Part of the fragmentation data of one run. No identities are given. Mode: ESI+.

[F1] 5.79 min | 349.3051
- 158.9668/27
- 188.9705/22
- 199.1665/100
- 200.1797/17
- 217.0784/17
- 262.9734/14
- 280.9662/23
- 283.1751/20
- 303.0981/19
- 335.2591/25
- 347.1338/13

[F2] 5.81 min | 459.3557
- 161.9612/73
- 234.2048/55
- 254.9972/65
- 256.9710/100
- 263.0284/77
- 284.8620/60
- 331.2093/52
- 333.9526/97
- 343.0422/55
- 358.0359/48
- 364.9666/57
- 374.1350/57
- 376.9808/15
- 388.4323/50
- 416.9408/65
- 416.9734/48

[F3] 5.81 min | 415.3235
- 177.0581/60
- 208.0884/79
- 219.1149/70
- 226.9267/87
- 232.9702/91
- 267.0386/51
- 288.8589/25
- 297.7733/51
- 322.9293/83
- 325.0675/74
- 337.1308/74
- 355.1090/83
- 385.0203/100
- 398.9496/55
- 410.8405/17
- 413.2316/74
- 413.2841/58

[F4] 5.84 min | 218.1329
- 135.0263/92
- 146.9913/90
- 150.0028/98
- 172.9675/100
- 199.8930/21
- 215.7527/50

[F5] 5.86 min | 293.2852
- 112.0736/22
- 116.1074/33
- 128.1069/23
- 142.1302/27
- 158.1177/27
- 158.9611/29
- 160.1303/100
- 161.0637/33
- 161.1344/23
- 181.0843/20
- 219.1712/27
- 222.8748/22
- 226.9491/34
- 229.0872/22
- 235.0891/23
- 251.0663/88
- 255.2711/21
- 268.1489/23
- 273.2162/31
- 275.8969/27
- 289.8374/27
- 291.1872/30

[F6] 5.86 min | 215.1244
- 140.9466/57
- 147.9918/98
- 148.0087/79
- 156.9415/94
- 171.0914/64
- 193.1209/68
- 195.9099/60
- 196.0603/100
- 196.9948/32
- 199.0528/62
- 213.0810/87
- 213.1072/36

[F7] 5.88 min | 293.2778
- 100.9330/59
- 133.0634/44
- 143.0329/28
- 158.1100/44
- 160.1309/41
- 161.1337/37
- 180.0787/54
- 194.8750/47
- 204.8975/44
- 226.9507/36
- 229.0840/40
- 233.1586/68
- 248.0080/44
- 251.0728/54
- 253.1324/52
- 253.9404/43
- 254.0482/49
- 259.1126/46
- 262.8413/44
- 269.7802/34
- 273.2195/100
- 275.9760/36

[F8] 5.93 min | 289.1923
- 135.0100/42
- 140.0689/36
- 140.1036/46
- 158.1200/49
- 160.1293/51
- 177.0237/39
- 179.0681/61
- 193.0073/49
- 201.9969/76
- 208.8986/12
- 212.1726/47
- 214.9816/43
- 233.0883/100
- 234.0950/39
- 235.1040/45
- 249.9010/49
- 251.0712/57
- 273.2126/54
- 273.2432/42
- 274.2234/43
- 287.0423/38
- 287.1097/30

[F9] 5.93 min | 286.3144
- 95.0811/56
- 129.0476/48
- 146.1143/63
- 174.1130/73
- 194.0009/65
- 224.9825/68
- 233.0947/100
- 249.2158/82
- 258.1078/21
- 267.1752/45
- 269.1726/76

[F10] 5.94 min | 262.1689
- 130.0826/73
- 146.9525/80
- 161.1292/84
- 178.9909/73
- 196.0015/100
- 216.1004/61
- 220.9330/69
- 225.0452/73
- 260.1192/65

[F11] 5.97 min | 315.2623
- 135.0054/33
- 166.9754/56
- 166.9934/16
- 196.9862/75
- 209.1922/71
- 232.0995/60
- 241.2147/47
- 255.9324/45
- 273.0353/47
- 281.0499/56
- 287.1571/42
- 291.0308/56
- 291.0681/100
- 312.9777/44
- 313.0481/59
- 313.2126/36

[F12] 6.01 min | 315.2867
- 134.9963/54
- 149.0612/97
- 170.1168/91
- 191.0169/58
- 265.9866/100

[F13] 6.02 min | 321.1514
- 107.9623/100
- 249.1033/69
- 250.8052/11
- 253.0001/93
- 255.9870/67
- 261.1028/49
- 261.1350/31
- 265.1081/62
- 277.9468/82
- 290.9839/91
- 319.0942/69
- 319.1227/93
- 319.1511/76

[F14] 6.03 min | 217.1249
- 126.9834/49
- 143.0285/53
- 146.0858/71
- 150.9770/64
- 162.0629/100
- 187.0503/87
- 187.9849/78
- 201.0653/80
- 201.1330/56
- 215.0551/69
- 215.0826/78

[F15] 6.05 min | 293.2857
- 127.0976/43
- 142.1229/57
- 158.9544/15
- 160.1325/72
- 174.0370/67
- 225.1140/26
- 232.0964/60
- 233.1191/26
- 248.1490/55
- 250.1780/59
- 251.0632/61
- 253.0122/55
- 255.2135/41
- 273.2198/100
- 291.0580/15
- 291.1768/33
- 291.2175/39

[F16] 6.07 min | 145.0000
- 103.9531/66
- 104.0046/21
- 105.0502/8
- 105.9495/26
- 106.0007/27
- 111.9850/24
- 120.1058/29
- 121.9623/100
- 122.0168/33
- 123.9630/85
- 125.9806/16
- 126.9562/25
- 128.9431/20
- 129.1156/34
- 131.0603/23
- 131.9621/89
- 131.9828/27
- 132.0644/24
- 132.0874/19
- 132.9579/22
- 138.1259/32

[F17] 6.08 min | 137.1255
- 109.0835/59
- 121.0385/72
- 121.0886/100
- 122.0873/72
- 126.0431/69
- 134.9984/64
- 135.0748/66

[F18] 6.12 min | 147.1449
- 103.9539/66
- 104.0087/36
- 104.0676/27
- 105.9598/52
- 107.0564/45
- 121.9553/33
- 123.9632/47
- 129.1109/55
- 130.9625/24
- 131.0582/37
- 131.9599/68
- 132.0637/100
- 133.0658/47
- 133.9602/43
- 135.9759/15
- 144.9804/84

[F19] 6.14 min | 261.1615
- 108.0388/100
- 132.9237/86
- 136.0040/51
- 138.9858/72
- 151.0430/68
- 194.0347/74
- 199.0586/84
- 204.8837/65
- 236.9938/68
- 237.9536/67
- 259.0747/47
- 259.1115/53
- 259.1670/75

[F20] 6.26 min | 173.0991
- 113.0087/45
- 126.1394/59
- 132.0048/100
- 142.9664/65

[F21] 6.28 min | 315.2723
- 160.9904/52
- 165.0501/98
- 256.0089/70
- 270.9156/49
- 291.0547/60
- 313.2015/79
- 313.2242/100
- 313.2630/19

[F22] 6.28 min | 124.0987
- 106.0636/29
- 106.0910/2
- 107.0770/9
- 120.0729/10
- 121.0298/7
- 121.0867/12
- 122.0560/14
- 122.0948/100
- 122.1620/6

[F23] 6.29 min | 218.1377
- 113.9647/68
- 159.9670/62
- 175.0465/100
- 184.1765/28
- 216.1328/68

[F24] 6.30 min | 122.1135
- 103.9723/40
- 105.9510/38
- 106.0602/33
- 107.0715/100
- 108.0719/21
- 108.1339/25
- 120.0768/30

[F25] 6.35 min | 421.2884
- 146.9768/57
- 286.1971/54
- 291.1972/58
- 295.2108/71
- 299.9268/52
- 307.1686/88
- 313.2207/62
- 321.1478/66
- 336.9193/58
- 338.9676/51
- 341.2096/48
- 353.9030/45
- 354.8881/91
- 361.2776/40
- 363.0612/54
- 375.1945/55
- 376.7146/40
- 387.1905/38
- 393.8751/100
- 406.9180/85
- 419.1177/54
- 419.1544/49

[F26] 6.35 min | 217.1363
- 194.9696/100

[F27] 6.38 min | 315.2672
- 107.9640/41
- 109.8498/30
- 134.9986/35
- 151.1455/31
- 184.8821/32
- 186.8814/44
- 189.0228/31
- 200.1520/47
- 231.0974/32
- 232.8824/41
- 239.0565/41
- 248.0239/50
- 254.9849/48
- 272.0731/32
- 273.0488/36
- 285.0371/15
- 294.8931/32
- 298.9389/23
- 299.1660/24
- 313.2091/100
- 315.2632/36

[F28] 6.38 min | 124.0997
- 105.9353/18
- 105.9496/12
- 106.0746/14
- 107.0710/13
- 108.0733/18
- 108.9112/12
- 122.0945/100
- 122.1576/11

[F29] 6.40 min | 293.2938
- 129.9876/33
- 135.0033/35
- 142.1149/58
- 158.9646/19
- 160.1310/100
- 161.0562/34
- 214.9120/27
- 220.2242/45
- 224.9561/28
- 226.9548/21
- 227.9473/29
- 251.0682/56
- 255.2329/38
- 267.1985/24
- 273.2190/63
- 274.2206/20
- 291.2274/52

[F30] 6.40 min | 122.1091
- 86.0108/12
- 103.9540/37
- 105.9579/32
- 106.0627/100
- 107.0702/82
- 120.0141/20

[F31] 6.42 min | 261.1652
- 124.9022/100
- 135.0010/79
- 194.0318/64
- 203.0507/41
- 218.1003/100
- 259.0746/64
- 261.1626/89

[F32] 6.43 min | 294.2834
- 124.1140/38
- 142.1208/20
- 160.1300/100
- 162.1414/18
- 219.0800/50
- 229.0030/11
- 233.9617/29
- 238.1346/34
- 251.0675/41
- 252.0734/40
- 253.7315/8
- 253.9344/8
- 267.1920/32
- 274.2206/39
- 281.0570/35
- 290.0714/39
- 292.1014/7

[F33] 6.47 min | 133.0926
- 105.0423/70
- 111.0229/100
- 113.9625/57
- 116.1032/53
- 117.0442/74
- 121.0891/66

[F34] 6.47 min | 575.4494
- 195.0699/55
- 243.0729/64
- 247.1350/100
- 264.9234/50
- 294.1762/45
- 301.1301/66
- 346.9494/57
- 429.0094/84
- 434.8609/62
- 438.0367/34
- 485.9112/53
- 505.8625/43
- 505.9699/69
- 511.0896/53
- 513.8688/72
- 516.7505/67
- 529.8776/40
- 537.0792/50
- 572.6726/84
- 572.8203/64
- 573.2823/57
- 573.3442/76

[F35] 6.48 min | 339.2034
- 141.0199/74
- 185.0202/54
- 197.1458/63
- 239.1213/63
- 255.0900/69
- 270.9848/65
- 271.0962/100
- 279.1589/96
- 301.1501/85
- 308.8872/28
- 337.1901/63
- 337.2266/72

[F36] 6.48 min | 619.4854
- 173.0753/67
- 247.2226/77
- 280.1505/100
- 298.9185/94
- 327.2351/90
- 372.1795/75
- 383.2818/94
- 389.7874/88
- 418.8821/69
- 443.1153/77
- 466.9286/77
- 515.8418/90
- 537.1161/65
- 560.1102/98
- 560.8776/71
- 575.2611/73
- 587.8230/58
- 616.8229/69
- 617.3539/62
- 617.3742/58
- 617.3914/94
- 617.9551/69

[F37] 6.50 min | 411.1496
- 84.0420/26
- 107.9395/22
- 134.9987/66
- 173.0767/100
- 193.0408/40
- 265.8633/78
- 318.0179/76
- 323.2267/31
- 330.9420/53
- 353.2672/79
- 353.3570/22
- 369.3250/17
- 371.1513/64
- 371.9682/48
- 372.6516/22
- 387.8881/48
- 407.1151/21
- 409.2417/40
- 411.1509/86

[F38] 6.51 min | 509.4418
- 140.9561/17
- 166.0821/40
- 177.1220/35
- 192.9081/22
- 224.9382/26
- 226.9570/38
- 227.2015/100
- 242.1120/27
- 264.9297/29
- 343.8799/33
- 352.8672/16
- 387.2653/39
- 396.1217/20
- 401.9885/20
- 423.1360/30
- 430.7832/33
- 443.2072/20
- 443.2981/32
- 445.7948/18
- 475.0075/33
- 507.3023/54
- 507.8064/43

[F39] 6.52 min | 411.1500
- 141.9357/69
- 172.9390/70
- 191.1764/42
- 198.0658/48
- 209.0139/77
- 209.2412/39
- 224.0615/56
- 239.1457/46
- 313.2032/52
- 345.0208/62
- 354.0566/51
- 354.2701/54
- 356.2465/46
- 359.9289/63
- 371.1549/100
- 377.3059/51
- 383.1295/39
- 400.3503/80
- 406.7055/32
- 408.9155/34

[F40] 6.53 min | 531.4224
- 133.9764/38
- 135.0009/33
- 203.1385/38
- 328.9359/37
- 331.1771/52
- 341.2723/25
- 355.2407/33
- 372.8358/32
- 384.9310/40
- 402.1439/28
- 413.2645/13
- 451.8698/52
- 493.5062/43
- 508.8559/28
- 529.3112/100
- 529.8359/48

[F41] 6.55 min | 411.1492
- 176.9128/63
- 179.0843/100
- 281.0602/98
- 323.2230/53
- 325.0285/73
- 341.2613/82
- 362.9211/78
- 371.1511/49
- 373.1548/49
- 389.1508/88
- 394.4797/90
- 405.9475/59
- 407.8580/69
- 409.3381/51

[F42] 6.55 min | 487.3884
- 216.9117/26
- 226.9509/25
- 228.1966/53
- 237.1590/46
- 296.9639/27
- 353.2783/51
- 370.9441/40
- 375.0444/49
- 383.1529/40
- 385.8372/36
- 409.1972/39
- 420.1410/34
- 445.0773/44
- 450.2091/31
- 455.2386/25
- 464.9225/62
- 465.1971/37
- 467.8100/35
- 475.1461/38
- 484.2629/30
- 485.2880/61
- 485.7997/100

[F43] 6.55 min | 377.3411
- 95.0812/15
- 123.1140/17
- 132.9833/16
- 158.9269/14
- 158.9570/15
- 204.0783/20
- 227.1992/100
- 227.8421/5
- 227.9923/8
- 228.2042/14
- 228.2507/9
- 282.0751/12
- 291.0039/17
- 312.2356/15

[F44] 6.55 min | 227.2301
- 90.9725/26
- 95.0487/42
- 97.9627/31
- 105.0340/27
- 108.0198/85
- 108.1173/26
- 130.0578/29
- 131.0833/34
- 143.9889/24
- 151.0358/100
- 151.0628/31
- 158.9570/34
- 162.0045/34
- 163.9452/27
- 183.1680/34
- 197.1093/41
- 204.1209/36
- 208.1231/32
- 217.1169/37

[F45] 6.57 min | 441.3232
- 165.0808/92
- 199.1172/96
- 221.1343/100
- 243.1129/68
- 271.9745/62
- 315.1853/60
- 353.0986/49
- 398.8347/47
- 405.1939/79
- 419.2440/83
- 422.2479/28
- 433.7365/47
- 436.3096/43
- 436.7711/28
- 439.1571/66
- 439.2704/79
- 439.6534/13

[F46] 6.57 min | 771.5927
- 226.9538/70
- 244.9748/45
- 288.9166/42
- 308.9672/69
- 359.0648/63
- 362.9133/51
- 408.9395/48
- 415.8734/48
- 441.2987/47
- 456.7766/55
- 491.0910/55
- 505.9110/42
- 506.8334/52
- 509.1025/49
- 563.8873/45
- 569.8802/47
- 681.9058/62
- 711.8547/67
- 715.3203/100
- 731.3691/58
- 745.0682/51
- 746.3723/48

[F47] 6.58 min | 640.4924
- 134.9961/92
- 253.9912/66
- 281.2468/75
- 285.9446/100
- 299.9441/25
- 307.9747/62
- 311.2202/81
- 356.0961/92
- 422.7264/38
- 424.9713/32
- 471.0042/77
- 511.0124/59
- 522.7376/75
- 548.8036/83
- 571.2537/79
- 575.2078/72
- 597.9090/89
- 637.4806/72
- 638.0032/17

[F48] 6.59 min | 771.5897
- 158.9646/71
- 216.1096/85
- 218.0915/97
- 243.1162/62
- 303.1508/62
- 313.0344/62
- 315.0146/69
- 372.1639/60
- 373.1626/58
- 403.0863/58
- 438.9740/63
- 463.2440/66
- 479.2469/66
- 498.9316/100
- 502.9218/57
- 523.2696/63
- 554.8477/58
- 662.9604/55
- 671.3737/77
- 682.7172/57
- 697.6568/82
- 710.3484/58

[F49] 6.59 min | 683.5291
- 113.0532/65
- 136.0085/55
- 162.0172/51
- 169.0829/54
- 175.0309/78
- 199.0950/89
- 208.9737/74
- 243.1255/57
- 299.2073/54
- 306.9004/64
- 314.0174/49
- 420.2309/49
- 422.8700/72
- 424.9470/55
- 460.3647/54
- 498.9138/50
- 547.9374/55
- 573.2438/76
- 597.3185/100
- 597.8705/51
- 598.3669/49
- 615.3705/47

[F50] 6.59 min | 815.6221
- 226.9540/92
- 257.1374/57
- 298.9940/100
- 300.9342/70
- 328.8819/47
- 364.8608/47
- 460.8258/70
- 463.2595/47
- 476.8220/62
- 497.9543/67
- 510.9409/53
- 543.0717/60
- 543.8788/60
- 568.3190/88
- 576.9323/52
- 594.9113/35
- 630.8970/78
- 678.9687/85
- 729.5090/55
- 730.4391/45
- 731.4128/68
- 752.6265/65

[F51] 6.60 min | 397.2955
- 185.0607/69
- 207.0453/72
- 280.0404/66
- 285.0372/37
- 296.9195/58
- 311.2240/55
- 332.9539/49
- 360.2236/82
- 362.1976/100
- 394.2428/69
- 395.2904/80

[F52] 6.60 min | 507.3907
- 158.9596/82
- 232.9311/80
- 235.7303/62
- 235.7975/30
- 311.2240/52
- 341.1953/57
- 371.1666/73
- 371.9605/54
- 377.9750/41
- 381.1848/86
- 422.3791/61
- 425.7760/41
- 449.8251/64
- 481.1549/100
- 505.3114/66

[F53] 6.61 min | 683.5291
- 134.9988/64
- 215.0931/85
- 243.1245/62
- 244.1272/64
- 246.0571/67
- 260.1289/87
- 316.1829/66
- 347.1535/67
- 355.2113/82
- 407.9350/67
- 435.2156/74
- 436.2191/69
- 529.0172/67
- 556.8702/75
- 597.3312/100
- 598.3361/69
- 618.9897/66
- 620.0347/66
- 622.9067/70
- 630.3281/74
- 638.7737/66
- 681.4241/85

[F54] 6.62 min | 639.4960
- 135.0011/37
- 142.0557/38
- 199.0975/42
- 233.1926/33
- 243.1164/25
- 288.9273/25
- 304.1324/33
- 375.1992/31
- 403.2266/27
- 422.7764/39
- 439.1496/29
- 448.8809/33
- 481.2428/38
- 496.3755/33
- 508.8343/44
- 553.3041/100
- 553.4619/37
- 554.3001/25
- 567.3098/37
- 568.7609/37
- 595.3489/29
- 637.3212/35

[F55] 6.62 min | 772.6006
- 135.0092/93
- 158.9577/80
- 175.9484/69
- 227.9580/95
- 245.8855/80
- 273.0360/78
- 293.1841/75
- 294.9209/71
- 309.9917/73
- 314.9987/80
- 365.8348/100
- 436.1899/69
- 439.0037/69
- 448.9483/67
- 522.8615/73
- 601.0671/67
- 665.0326/67
- 684.9294/67
- 696.9378/100
- 705.4523/69
- 727.0506/73
- 769.8267/95

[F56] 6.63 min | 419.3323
- 118.9311/31
- 216.9179/91
- 222.9018/44
- 227.1942/93
- 310.8488/98
- 353.2714/100
- 374.8870/82
- 375.2184/89
- 417.0558/60
- 417.2224/73
- 419.3263/84

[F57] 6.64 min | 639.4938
- 169.0856/100
- 199.0895/85
- 257.1375/73
- 266.9677/69
- 288.1464/58
- 288.9137/87
- 301.0621/77
- 315.1716/94
- 369.8761/63
- 375.1835/98
- 375.2105/56
- 393.0390/69
- 432.9212/63
- 441.2283/81
- 446.4809/69
- 461.8433/63
- 534.9463/71
- 551.2917/92
- 553.2949/69
- 554.2979/100
- 568.3051/83
- 631.6622/69

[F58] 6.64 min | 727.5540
- 158.9672/82
- 199.0979/73
- 200.1071/100
- 209.0285/98
- 260.9420/76
- 295.8509/84
- 298.8910/56
- 315.1751/64
- 375.2050/91
- 401.9009/71
- 435.2303/67
- 455.9271/56
- 463.2383/75
- 470.9013/75
- 480.8279/56
- 527.8643/53
- 549.9283/71
- 597.1025/91
- 641.3457/62
- 641.3810/58
- 642.3489/65
- 663.3195/55

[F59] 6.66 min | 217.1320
- 217.1032/100
- 217.1962/3
- 217.2666/2
- 217.5306/5

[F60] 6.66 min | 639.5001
- 270.0095/94
- 270.9617/90
- 275.9268/60
- 304.9411/100
- 314.9984/81
- 331.2497/69
- 378.9892/90
- 391.1790/75
- 421.9008/62
- 422.8987/69
- 443.9448/69
- 501.1608/75
- 535.8899/62
- 540.8992/62
- 550.9130/67
- 553.3162/65
- 592.8845/83
- 593.3787/71
- 595.8727/69
- 605.2642/65
- 620.4503/77
- 636.8484/79

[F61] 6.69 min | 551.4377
- 120.9861/82
- 185.9551/100
- 199.0894/72
- 263.1386/52
- 265.8860/71
- 282.8545/75
- 304.9515/74
- 304.9967/71
- 306.8552/74
- 308.1392/46
- 308.8941/44
- 361.1457/84
- 460.9370/90
- 466.2665/72
- 481.9060/89
- 488.0098/57
- 493.9574/79
- 503.2387/62
- 527.4938/52
- 533.3365/71
- 547.9468/57
- 549.4196/66

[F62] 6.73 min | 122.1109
- 94.0635/66
- 103.9562/59
- 106.0620/100
- 107.0703/91
- 120.0099/61
- 120.0795/49

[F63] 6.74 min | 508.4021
- 127.1069/84
- 140.0694/82
- 176.0566/66
- 248.9747/64
- 301.9330/88
- 305.1431/92
- 362.2776/30
- 370.9218/80
- 371.0099/18
- 371.0482/78
- 379.3229/72
- 385.0800/80
- 397.1803/64
- 415.9067/62
- 416.8406/100
- 429.3066/46
- 460.0323/84
- 461.1554/72
- 467.0580/90
- 467.3419/40
- 467.8797/82
- 471.1435/14

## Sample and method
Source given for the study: Homo sapiens
Acquired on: maXis
Study: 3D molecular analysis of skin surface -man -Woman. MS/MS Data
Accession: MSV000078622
